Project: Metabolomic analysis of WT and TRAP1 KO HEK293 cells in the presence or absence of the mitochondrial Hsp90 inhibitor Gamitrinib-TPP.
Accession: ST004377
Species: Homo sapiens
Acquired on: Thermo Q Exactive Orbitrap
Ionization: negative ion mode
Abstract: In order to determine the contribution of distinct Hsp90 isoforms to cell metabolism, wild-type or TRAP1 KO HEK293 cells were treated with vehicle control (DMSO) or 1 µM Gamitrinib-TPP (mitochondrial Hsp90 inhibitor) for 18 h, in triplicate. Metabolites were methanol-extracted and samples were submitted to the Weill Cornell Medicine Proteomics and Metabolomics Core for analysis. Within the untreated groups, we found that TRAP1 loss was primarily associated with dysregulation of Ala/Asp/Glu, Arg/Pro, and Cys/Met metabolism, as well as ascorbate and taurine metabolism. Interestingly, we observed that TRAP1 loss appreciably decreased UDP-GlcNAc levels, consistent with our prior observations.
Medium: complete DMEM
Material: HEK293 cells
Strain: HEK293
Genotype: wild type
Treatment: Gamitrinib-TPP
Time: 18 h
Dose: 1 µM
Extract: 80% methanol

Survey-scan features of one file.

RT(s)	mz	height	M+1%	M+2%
891	400.907	3.4e4	-	-
891	408.869	3.4e4	-	-
891	602.921	3.2e4	-	-
892	402.995	2.2e5	11	-
892	275.018	9.3e4	-	-
892	282.972	4.6e4	-	-
892	586.937	3.4e4	-	-
892	170.082	2.5e4	-	-
894	299.956	3.5e4	-	-
894	332.890	3.2e4	-	-
894	96.973	2.7e4	-	-
894	134.944	2.5e4	-	-
895	564.955	1.3e5	-	-
895	354.062	7.7e4	-	-
895	336.016	6.5e4	-	-
895	526.926	4.2e4	-	-
896	200.986	2.4e5	-	-
896	246.062	2.0e5	-	-
896	254.991	1.6e5	-	-
896	300.951	7.0e4	-	-
896	278.921	4.9e4	-	-
896	262.039	3.2e4	-	-
896	96.966	3.0e4	-	-
896	228.052	2.8e4	-	-
896	339.200	2.7e4	-	-
896	117.031	2.7e4	-	-
896	602.922	2.5e4	-	-
898	176.936	2.4e5	-	-
898	314.880	1.7e5	-	-
898	203.056	3.4e4	-	-
898	358.870	3.1e4	-	-
898	139.938	2.8e4	-	-
898	280.910	2.6e4	-	-
899	175.947	2.2e5	-	-
899	176.944	1.5e5	-	-
899	254.921	1.4e5	-	-
899	437.142	1.1e5	-	-
899	336.888	1.1e5	-	-
899	356.898	5.3e4	-	-
899	236.903	4.9e4	-	-
899	374.846	3.8e4	-	-
899	110.940	3.7e4	-	-
899	162.956	3.6e4	-	-
899	262.963	3.5e4	-	-
899	199.947	2.9e4	-	-
899	486.856	2.6e4	-	-
900	137.941	2.0e5	-	-
900	270.935	1.3e5	-	-
900	235.913	1.1e5	-	-
900	313.891	1.0e5	-	-
900	340.931	4.8e4	-	-
900	190.018	4.2e4	-	-
900	260.910	3.7e4	-	-
900	347.919	3.4e4	-	-
900	338.888	3.1e4	-	-
900	134.025	2.8e4	-	-
900	140.047	2.7e4	-	-
901	348.912	3.0e5	16	11
901	253.924	2.2e5	21	-
901	408.880	1.4e5	19	-
901	426.890	1.3e5	-	-
901	390.869	1.0e5	21	-
901	236.911	7.0e4	-	-
901	294.881	6.9e4	-	-
901	176.951	6.4e4	-	-
901	314.889	6.3e4	-	-
901	202.943	2.9e4	-	-
903	155.008	3.2e4	-	-
904	290.968	7.8e4	-	-
904	251.470	4.0e4	-	-
904	155.035	2.6e4	-	-
905	281.480	2.6e5	24	-
905	363.035	8.3e4	-	-
905	325.071	3.5e4	-	-
905	118.041	2.8e4	-	-
907	141.011	3.7e4	-	-
908	481.978	2.7e5	9	-
908	450.948	8.8e4	26	-
908	503.960	5.2e4	-	-
908	563.970	3.5e4	-	-
909	371.975	1.1e5	-	-
909	402.011	7.2e4	-	-
909	174.939	4.3e4	-	-
909	282.480	3.4e4	-	-
911	112.012	5.7e4	-	-
911	396.854	4.8e4	-	-
911	294.906	4.5e4	-	-
911	300.458	3.7e4	-	-
911	156.013	2.8e4	-	-
912	191.011	2.2e5	-	-
912	191.008	8.5e4	-	-
912	191.089	5.9e4	-	-
912	332.961	2.8e4	-	-
913	213.002	4.9e4	-	-
913	310.979	4.3e4	-	-
913	334.928	3.6e4	-	-
915	131.083	3.5e5	-	-
915	85.030	1.3e5	-	-
915	273.011	1.2e5	18	18
915	373.971	6.6e4	-	-
